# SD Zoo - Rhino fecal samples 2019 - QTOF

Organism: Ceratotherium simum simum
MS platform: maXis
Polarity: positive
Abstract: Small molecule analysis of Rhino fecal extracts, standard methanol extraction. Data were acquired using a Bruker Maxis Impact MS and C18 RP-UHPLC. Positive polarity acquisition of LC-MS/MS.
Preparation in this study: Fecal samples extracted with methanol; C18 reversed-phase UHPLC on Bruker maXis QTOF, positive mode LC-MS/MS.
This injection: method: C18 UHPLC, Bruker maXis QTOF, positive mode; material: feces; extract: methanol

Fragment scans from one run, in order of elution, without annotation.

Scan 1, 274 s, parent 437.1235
121.0666 2; 137.1000 2;
153.0223 2; 201.0192 3;
211.0743 2; 215.0630 3;
279.0659 19; 280.0694 6;
307.0984 8; 308.0958 2;
323.0579 8; 323.1386 2;
324.0612 4; 333.1136 39;
334.1170 7; 393.1313 3;
395.1137 5; 437.1243 100

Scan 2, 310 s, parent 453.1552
121.0295 3; 209.0795 5;
215.0709 5; 255.0684 5;
267.0653 4; 279.0654 61;
280.0715 35; 281.0789 6;
297.0738 3; 333.1118 40;
334.1171 7; 351.1237 12;
393.1344 100; 394.1366 28;
395.1416 4; 411.1415 4;
453.1538 42

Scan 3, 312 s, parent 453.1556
109.1047 4; 113.0592 6;
153.0882 5; 163.0722 6;
179.1066 5; 193.0852 4;
215.0721 5; 235.1309 5;
279.0679 43; 280.0747 26;
281.0802 9; 323.1326 5;
333.1116 38; 334.1190 6;
351.1164 9; 393.1331 100;
394.1372 17; 453.1557 27

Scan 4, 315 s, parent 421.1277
105.0351 4; 263.0719 21;
291.1012 10; 302.0924 4;
307.0594 6; 308.0670 6;
317.0786 4; 317.1175 31;
318.1191 8; 335.1303 5;
379.1190 9; 421.1278 100

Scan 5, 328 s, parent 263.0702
123.0824 5; 178.0808 6;
179.0819 10; 189.0732 4;
205.0654 4; 207.0810 9;
217.0618 5; 221.0643 5;
234.0657 9; 235.0717 15;
236.0787 7; 263.0704 100

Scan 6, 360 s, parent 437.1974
95.0859 6; 109.1029 8;
123.0438 6; 130.0663 4;
135.0814 4; 149.1361 4;
175.0277 4; 179.0699 4;
193.0833 4; 209.0806 5;
237.1098 4; 243.2332 6;
251.1258 4; 267.1192 5;
268.2689 13; 299.2581 100;
300.2588 11; 379.1792 5

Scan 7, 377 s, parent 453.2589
81.0707 5; 95.0826 5;
119.0861 5; 123.0410 7;
139.0073 7; 181.0828 5;
193.0833 6; 223.0959 6;
257.2503 5; 279.0666 21;
280.0713 11; 282.2781 12;
313.2745 100; 314.2778 21;
333.1136 8; 351.1192 5;
352.1353 5; 393.1329 20

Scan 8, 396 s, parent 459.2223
97.0647 4; 121.0654 4;
121.1007 5; 123.0429 8;
123.0803 5; 133.1000 5;
147.1180 7; 148.1234 4;
161.1356 5; 175.1478 4;
181.0875 5; 183.0637 5;
197.0772 11; 227.0620 4;
255.1190 4; 269.1391 5;
457.2793 100; 457.3729 5

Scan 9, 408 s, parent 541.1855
123.0404 7; 137.0597 5;
165.0586 3; 167.0345 45;
168.0365 4; 179.0302 3;
181.0853 5; 193.0500 74;
194.0549 8; 209.0799 5;
221.0458 100; 222.0477 17;
237.1106 4; 283.1147 3;
295.1504 3

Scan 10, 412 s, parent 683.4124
95.0849 4; 123.0411 9;
133.0883 7; 137.0547 4;
179.0686 4; 181.0863 4;
183.0642 4; 197.0803 4;
209.0783 9; 237.1125 6;
251.1260 5; 255.1214 4;
295.1205 5; 365.1647 4;
367.1712 5; 369.1969 4;
681.3405 4; 683.4058 100

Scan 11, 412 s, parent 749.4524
123.0407 9; 133.0886 4;
144.0768 4; 164.0811 6;
181.0827 4; 195.0999 4;
197.0749 6; 209.0775 8;
211.0929 8; 255.1215 5;
267.1166 5; 271.1134 4;
337.1700 4; 369.1917 5;
385.1859 9; 415.1845 5;
587.3927 6; 749.4431 100

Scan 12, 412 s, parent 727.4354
123.0437 11; 123.0821 9;
133.0875 8; 137.0587 7;
177.0922 5; 209.0774 6;
223.0927 5; 235.1301 7;
237.1113 12; 253.1068 5;
255.1198 6; 291.2367 5;
295.1464 6; 329.1594 6;
369.1922 5; 425.2201 5;
724.3958 6; 727.4353 100

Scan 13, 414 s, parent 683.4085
121.0637 9; 123.0418 22;
137.0574 8; 179.0667 7;
179.1048 8; 181.0821 10;
195.0972 14; 197.0818 7;
207.1004 8; 209.0781 9;
223.0932 7; 237.1134 16;
247.2073 8; 255.1252 7;
295.1095 10; 341.1647 7;
383.1992 7; 683.4052 100

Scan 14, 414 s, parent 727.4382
123.0421 10; 133.0871 12;
137.0590 17; 177.0930 8;
181.0839 13; 183.0637 9;
193.0838 8; 195.1019 10;
197.0779 13; 223.0928 12;
237.1107 12; 251.1253 8;
295.1483 8; 329.1627 8;
385.1842 10; 425.2112 7;
725.4269 8; 727.4396 100

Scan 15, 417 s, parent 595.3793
97.0658 3; 123.0411 4;
123.0796 5; 137.0570 3;
149.0545 3; 153.0555 4;
179.1088 3; 191.0678 3;
193.0915 3; 195.1012 3;
237.1124 6; 251.1245 4;
281.1340 3; 295.1637 3;
351.1877 3; 451.2222 3;
593.2925 3; 595.3831 100

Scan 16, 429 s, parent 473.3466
123.0426 12; 135.1139 6;
137.1313 4; 147.1169 6;
175.1120 4; 179.1075 4;
181.0835 4; 187.1466 4;
193.0815 6; 197.0798 4;
209.0774 9; 221.1560 4;
223.0927 5; 239.0927 4;
281.1394 4; 283.1113 4;
471.2148 5; 473.3452 100

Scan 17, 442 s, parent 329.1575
77.0057 4; 80.9480 4;
81.0713 4; 109.0650 5;
123.0819 8; 184.2036 7;
185.2167 4; 186.2224 29;
187.2245 29; 197.0773 7;
255.1174 5; 326.3770 68;
327.3824 100

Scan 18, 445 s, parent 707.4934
123.0424 7; 137.0592 5;
195.0997 6; 197.1153 3;
210.0824 3; 211.1290 3;
223.0917 4; 235.1314 3;
237.1096 5; 251.1287 3;
295.1548 5; 309.1383 4;
349.1597 3; 385.1785 3;
399.2056 3; 407.2741 4;
705.3830 5; 707.4910 100

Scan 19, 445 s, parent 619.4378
123.0413 4; 269.9343 5;
331.9554 10; 351.9608 7;
353.9592 5; 393.9707 18;
413.9781 10; 415.9742 12;
455.9872 17; 457.9821 8;
475.9966 18; 477.9904 39;
478.9858 4; 540.0065 100;
541.0065 10; 558.0164 34;
602.0267 4; 619.4382 90

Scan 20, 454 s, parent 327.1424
95.0145 9; 97.0665 8;
121.1006 13; 123.0428 24;
123.0791 16; 125.0216 9;
181.0838 11; 183.0610 11;
184.2077 10; 186.2219 100;
187.2237 10; 237.1101 10;
251.0901 11; 255.1228 14;
267.1627 8; 303.1842 8;
325.1593 9; 325.1918 8

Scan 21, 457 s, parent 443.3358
95.0848 7; 105.0699 7;
121.1032 6; 123.0424 9;
133.1015 8; 135.1163 7;
137.0595 10; 149.1333 8;
159.1192 8; 161.1331 5;
179.0699 8; 181.0822 7;
185.1309 6; 197.0805 5;
237.1103 12; 255.1211 5;
295.1555 5; 443.3364 100

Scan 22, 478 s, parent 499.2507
123.0435 73; 137.0564 42;
177.0891 37; 179.0697 52;
181.0827 57; 193.0846 28;
195.1005 42; 197.0795 39;
209.0779 35; 223.0952 38;
237.1111 45; 267.1194 30;
295.1552 26; 369.1902 37;
497.2781 80; 497.3180 33;
497.3566 100; 499.2449 27

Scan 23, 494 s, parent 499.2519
121.0626 15; 123.0418 50;
137.0576 30; 179.0688 27;
179.1064 19; 181.0838 25;
193.0836 27; 197.0798 29;
209.0790 20; 223.0938 23;
237.1118 47; 251.1262 27;
255.1202 17; 267.1202 19;
295.1514 21; 369.1861 15;
497.3590 100; 499.2451 15

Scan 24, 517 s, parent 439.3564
95.0867 87; 107.0868 58;
109.1017 72; 121.1005 52;
123.0430 100; 123.1183 52;
135.1165 76; 149.1323 56;
159.1177 69; 161.1315 57;
179.0678 49; 193.0832 96;
235.1340 60; 237.1113 52;
251.1230 65; 437.2110 68;
437.3369 52; 439.3541 76

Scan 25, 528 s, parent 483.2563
123.0416 37; 163.0718 14;
179.0662 12; 179.1059 14;
181.0832 23; 195.0993 12;
197.0786 15; 209.0799 22;
221.1140 13; 223.0956 12;
237.1114 30; 295.1524 33;
351.1810 14; 480.3473 13;
481.2414 14; 481.2769 14;
481.3666 100; 483.2537 12

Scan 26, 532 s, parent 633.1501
123.0419 21; 137.0577 26;
181.0823 15; 183.0616 9;
195.0991 12; 197.0795 22;
209.0788 11; 251.1257 8;
255.1199 15; 271.1154 9;
293.1704 8; 295.1564 7;
311.1470 9; 327.1418 9;
329.1578 31; 630.4781 10;
631.4722 17; 633.1506 100

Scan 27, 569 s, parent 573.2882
121.0635 35; 123.0431 100;
137.0577 30; 179.0692 20;
181.0849 46; 195.0987 28;
197.0791 28; 209.0777 19;
237.1096 46; 253.1035 20;
253.1436 24; 255.1202 29;
269.1381 18; 295.1519 25;
325.1657 20; 329.1570 34;
571.3082 19; 571.4689 45

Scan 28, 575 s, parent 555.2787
123.0419 100; 123.0807 26;
137.0575 34; 179.0706 21;
181.0840 62; 195.0991 42;
197.0778 30; 209.0779 27;
223.0961 27; 237.1086 71;
237.1474 20; 251.1254 34;
255.1178 23; 267.1220 19;
269.1363 20; 295.1502 23;
311.1477 24; 555.2791 20

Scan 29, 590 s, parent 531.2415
123.0416 46; 137.0568 20;
165.0531 15; 179.0694 16;
181.0858 23; 183.0632 13;
193.0839 22; 195.0967 13;
197.0795 26; 209.0790 23;
211.0945 15; 223.0951 19;
237.1102 17; 255.1205 34;
267.1226 21; 295.1533 13;
311.1450 12; 529.4591 100

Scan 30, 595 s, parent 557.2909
123.0415 100; 137.0572 55;
181.0827 42; 183.0621 21;
193.0851 31; 195.0992 43;
197.0778 47; 209.0793 45;
211.0934 26; 223.0950 25;
235.1318 26; 237.1104 59;
251.1261 30; 255.1196 39;
295.1512 47; 309.1677 35;
311.1501 23; 557.2860 32

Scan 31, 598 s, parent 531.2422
121.0621 24; 123.0419 100;
137.0582 54; 179.0672 22;
181.0857 30; 193.0870 20;
195.1000 33; 197.0781 74;
209.0799 28; 211.0964 23;
223.0959 20; 237.1094 24;
255.1197 41; 267.1235 20;
271.1163 23; 311.1451 20;
329.1587 19; 529.4572 97

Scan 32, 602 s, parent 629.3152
123.0429 100; 137.0566 60;
179.0699 25; 181.0840 65;
193.0838 25; 195.0983 40;
197.0788 48; 237.1104 45;
251.1273 34; 253.1025 36;
255.1198 41; 267.1218 28;
295.1534 43; 311.1490 27;
323.1452 40; 329.1586 70;
369.1937 26; 627.5063 31

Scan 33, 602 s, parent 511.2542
121.0632 18; 123.0429 100;
137.0582 25; 163.0743 21;
181.0846 39; 193.0834 33;
195.0994 23; 197.0786 29;
209.0789 47; 223.0950 28;
237.1105 37; 249.1125 19;
251.1256 26; 267.1193 32;
281.1027 18; 293.1333 23;
295.1537 20; 509.2689 31

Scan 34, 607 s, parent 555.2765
123.0426 100; 137.0591 30;
179.0668 31; 181.0838 72;
193.0846 39; 195.0984 43;
197.0781 42; 209.0784 43;
223.0945 35; 235.1322 26;
237.1107 58; 255.1212 38;
267.1195 30; 295.1519 50;
309.1648 25; 311.1467 60;
553.2956 37; 555.2794 27

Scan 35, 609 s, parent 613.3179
123.0423 100; 137.0563 46;
165.0527 30; 179.0685 36;
181.0837 53; 193.0815 29;
195.0989 58; 197.0782 43;
209.0795 51; 223.0941 38;
235.1298 29; 237.1090 57;
251.1237 44; 255.1202 40;
295.1528 50; 311.1488 39;
329.1557 42; 611.3042 31

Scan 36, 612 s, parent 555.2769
123.0421 100; 137.0580 31;
163.0709 31; 181.0826 61;
193.0840 32; 195.0988 51;
197.0792 47; 221.1162 30;
223.0943 31; 235.1321 34;
237.1089 75; 251.1265 38;
253.1040 32; 295.1504 44;
307.1526 29; 309.1316 30;
309.1694 29; 553.2976 29

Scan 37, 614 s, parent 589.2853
123.0426 100; 137.0591 59;
181.0836 86; 193.0844 34;
195.0984 54; 197.0784 52;
209.0796 24; 211.0934 31;
221.1154 23; 237.1102 44;
251.1241 25; 255.1230 60;
295.1558 34; 311.1469 33;
329.1583 56; 587.3064 23;
587.4998 39; 587.5451 30

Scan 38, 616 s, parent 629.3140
123.0423 100; 137.0586 72;
181.0837 76; 193.0834 34;
195.1006 55; 209.0794 49;
223.0931 47; 237.1099 80;
239.1250 36; 253.1065 48;
255.1200 85; 267.1219 35;
269.1352 41; 295.1530 41;
323.1481 51; 325.1623 43;
329.1566 69; 627.5309 47

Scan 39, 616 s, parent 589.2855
123.0421 100; 137.0578 51;
181.0845 41; 183.0624 22;
193.0841 34; 195.1011 37;
197.0791 63; 211.0947 42;
223.0952 32; 237.1105 41;
255.1178 37; 295.1540 32;
313.1651 20; 325.1555 22;
329.1574 57; 587.3021 20;
587.4646 31; 587.4987 30

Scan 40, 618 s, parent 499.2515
121.0630 31; 123.0423 100;
137.0582 49; 179.0672 24;
181.0830 79; 195.0982 51;
197.0798 36; 209.0786 33;
223.0945 29; 235.1305 35;
237.1103 70; 251.1239 40;
253.1031 22; 255.1197 37;
267.1206 23; 295.1493 32;
309.1671 25; 497.2839 24

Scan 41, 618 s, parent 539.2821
123.0424 100; 137.0570 25;
179.0690 41; 181.0835 67;
193.0844 37; 195.1002 68;
197.0775 34; 209.0791 48;
235.1313 35; 237.1095 45;
251.1263 45; 277.1412 35;
282.2805 23; 293.1361 29;
295.1535 46; 309.1718 22;
537.2649 42; 537.3029 24

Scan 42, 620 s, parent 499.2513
123.0414 100; 137.0569 52;
179.0680 35; 179.1058 39;
181.0836 67; 193.0827 41;
195.0994 77; 197.0799 45;
209.0778 40; 223.0930 40;
235.1309 30; 237.1092 83;
251.1250 36; 255.1215 54;
295.1527 44; 309.1678 35;
311.1467 28; 497.2742 34

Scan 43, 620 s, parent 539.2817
123.0423 100; 137.0570 37;
177.0899 36; 179.1043 38;
181.0851 70; 193.0833 51;
195.0993 46; 197.0777 53;
209.0781 38; 221.1167 26;
235.1318 28; 237.1099 76;
251.1268 33; 253.1073 25;
255.1204 25; 293.1380 42;
295.1539 52; 537.2596 30

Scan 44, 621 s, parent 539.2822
123.0415 100; 137.0590 36;
163.0750 29; 177.0879 31;
179.0693 30; 181.0834 71;
195.1001 62; 209.0791 53;
223.0946 38; 235.1315 50;
237.1100 51; 251.1262 45;
277.1415 33; 293.1371 41;
295.1519 50; 351.1765 29;
537.2727 29; 539.2798 46

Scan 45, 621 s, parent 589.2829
121.0626 24; 123.0425 83;
137.0585 72; 181.0840 73;
193.0839 28; 195.0997 47;
197.0801 74; 209.0798 33;
211.0944 26; 223.0952 30;
237.1100 42; 251.1263 23;
255.1214 69; 295.1512 27;
311.1465 32; 329.1581 100;
587.3102 24; 587.4998 45

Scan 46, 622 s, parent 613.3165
123.0415 84; 137.0569 28;
179.0694 26; 181.0846 68;
195.0977 52; 197.0802 52;
223.0950 29; 237.1102 100;
255.1211 44; 267.1206 42;
295.1511 38; 309.1250 26;
311.1464 54; 313.1608 29;
323.1464 26; 329.1586 48;
369.1882 29; 611.3237 31

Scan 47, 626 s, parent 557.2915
123.0422 100; 137.0580 48;
179.0687 32; 179.1038 23;
181.0850 81; 195.0971 34;
197.0792 45; 209.0791 57;
223.0959 41; 235.1316 33;
237.1095 80; 251.1274 24;
255.1209 31; 267.1198 23;
283.1144 26; 295.1523 30;
555.2828 26; 557.2928 26

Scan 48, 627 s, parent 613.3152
123.0424 100; 137.0576 64;
179.0675 39; 181.0829 90;
193.0837 43; 195.0996 59;
197.0775 49; 209.0789 48;
223.0936 35; 237.1103 72;
251.1265 54; 255.1195 50;
295.1524 64; 307.1521 39;
311.1494 44; 329.1569 48;
335.1810 34; 611.3025 37

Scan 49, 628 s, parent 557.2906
123.0416 100; 165.0528 26;
179.0680 37; 181.0840 92;
195.0990 48; 197.0801 55;
209.0794 32; 223.0944 36;
235.1295 29; 237.1093 58;
251.1236 27; 253.1055 25;
255.1210 27; 267.1234 22;
295.1520 40; 311.1447 36;
555.2811 27; 557.2917 31

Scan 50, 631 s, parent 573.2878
123.0420 100; 137.0581 56;
181.0845 79; 193.0836 31;
195.1004 42; 197.0789 67;
209.0820 24; 211.0944 31;
235.1302 26; 237.1096 68;
253.1422 33; 255.1214 58;
269.1375 36; 295.1532 37;
325.1608 25; 329.1563 57;
571.3099 33; 571.5031 48

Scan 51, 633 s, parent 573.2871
123.0418 99; 137.0572 49;
165.0541 24; 181.0837 100;
195.0989 64; 197.0793 84;
211.0941 42; 235.1307 23;
237.1114 62; 251.1273 23;
255.1202 65; 267.1221 42;
295.1516 48; 311.1449 36;
313.1621 25; 329.1578 50;
571.2974 36; 571.5040 52

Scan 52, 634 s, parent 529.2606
123.0415 100; 137.0573 40;
164.0794 21; 179.0705 34;
181.0841 70; 183.0629 21;
193.0841 50; 195.1000 36;
197.0806 47; 209.0796 32;
211.0945 40; 237.1090 46;
249.1105 19; 255.1207 34;
267.1198 29; 269.1367 21;
271.1180 20; 295.1545 22

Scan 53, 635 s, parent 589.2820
123.0424 100; 137.0579 51;
177.0899 19; 179.0672 23;
181.0832 59; 183.0625 22;
195.0999 33; 197.0786 43;
209.0790 26; 211.0950 34;
237.1122 50; 255.1188 36;
295.1522 22; 311.1465 33;
325.1608 21; 329.1567 46;
587.2990 19; 587.4660 29

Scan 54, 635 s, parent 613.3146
123.0426 90; 137.0579 71;
181.0839 100; 183.0628 38;
193.0820 37; 195.0984 65;
197.0799 53; 209.0783 41;
221.1141 35; 237.1108 56;
251.1280 46; 255.1213 47;
267.1202 33; 295.1509 59;
311.1466 36; 329.1559 40;
369.1881 34; 613.3151 40

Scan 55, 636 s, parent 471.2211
121.0635 39; 123.0416 100;
137.0573 34; 179.0696 41;
181.0833 55; 193.0847 47;
195.0990 25; 197.0790 30;
207.0996 23; 209.0777 75;
223.0942 27; 237.1090 59;
239.0911 18; 255.1198 19;
267.1201 46; 281.1346 18;
283.1130 25; 469.2520 26

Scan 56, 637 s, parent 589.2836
121.0650 25; 123.0416 100;
137.0573 72; 181.0842 66;
183.0632 52; 193.0831 30;
195.1002 56; 197.0792 48;
209.0794 52; 211.0931 40;
223.0963 24; 237.1104 49;
251.1257 36; 255.1201 74;
269.1391 36; 311.1459 27;
329.1593 76; 587.4686 25

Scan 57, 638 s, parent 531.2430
123.0419 100; 137.0573 45;
165.0505 19; 179.0684 30;
181.0827 46; 183.0634 20;
193.0829 17; 195.0997 23;
197.0790 34; 207.0986 15;
209.0809 19; 211.0938 35;
223.0950 18; 237.1106 19;
255.1210 53; 293.1339 14;
403.1986 15; 529.4161 20

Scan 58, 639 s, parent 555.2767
123.0420 100; 137.0577 50;
179.0691 41; 181.0853 74;
193.0840 33; 195.0994 49;
197.0790 47; 209.0786 29;
221.1176 38; 223.0957 35;
235.1311 30; 237.1106 82;
251.1247 42; 255.1210 44;
267.1216 32; 293.1328 28;
295.1510 64; 311.1480 33

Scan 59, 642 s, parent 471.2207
123.0421 81; 137.0587 24;
181.0835 43; 183.0644 22;
193.0838 21; 195.0997 17;
197.0781 32; 207.1039 19;
209.0796 100; 223.0957 36;
237.1075 44; 255.1197 29;
267.1212 32; 281.1369 17;
283.1135 19; 341.1531 18;
469.2317 25; 469.2716 17

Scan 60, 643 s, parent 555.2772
123.0417 100; 137.0580 30;
179.0685 38; 181.0832 82;
193.0845 36; 195.0995 39;
197.0794 38; 209.0784 38;
223.0950 34; 235.1311 33;
237.1095 70; 251.1266 26;
253.1057 27; 253.1413 23;
267.1202 31; 295.1504 48;
311.1465 34; 553.2870 34
